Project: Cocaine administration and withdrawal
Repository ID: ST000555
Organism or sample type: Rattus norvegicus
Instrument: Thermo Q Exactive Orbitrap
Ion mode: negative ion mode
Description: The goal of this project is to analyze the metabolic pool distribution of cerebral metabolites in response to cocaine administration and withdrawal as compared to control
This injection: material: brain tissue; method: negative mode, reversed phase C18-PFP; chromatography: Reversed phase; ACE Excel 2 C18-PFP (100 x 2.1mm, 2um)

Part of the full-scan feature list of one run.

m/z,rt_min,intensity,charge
210.0,1.68,1.3e5,1
369.2,1.72,2.1e5,1
410.2,1.75,5.9e4,1
416.2,1.77,8.8e4,1
279.1,1.78,5.5e4,1
369.2,1.81,2.6e5,1
585.1,1.81,6.3e5,1
292.1,1.81,6.1e5,1
584.4,1.81,1.0e5,-
207.1,1.82,1.2e5,-
900.1,1.82,7.3e4,1
281.1,1.83,5.5e4,-
233.0,1.84,2.6e5,1
296.1,1.86,1.2e5,1
364.2,1.86,8.9e4,1
220.1,1.92,1.1e5,1
172.1,1.93,1.0e6,1
249.1,1.93,1.2e5,1
188.0,1.94,2.8e5,1
171.2,1.94,9.2e4,-
549.2,1.94,6.0e4,1
164.0,1.96,1.6e6,1
274.0,1.97,1.6e5,1
434.1,1.97,7.9e4,1
683.1,1.97,6.6e4,1
328.9,1.97,6.5e4,1
217.0,1.97,8.4e4,-
304.1,2.00,6.3e4,1
345.1,2.03,6.8e4,1
173.0,2.07,1.0e5,1
518.2,2.07,1.6e5,1
235.1,2.07,1.4e5,1
258.0,2.07,1.3e5,1
188.0,2.12,7.6e5,1
515.0,2.12,1.3e5,1
144.1,2.12,8.8e4,1
376.8,2.12,6.4e4,1
326.1,2.13,2.6e5,1
165.1,2.13,7.6e4,1
683.0,2.15,8.2e4,1
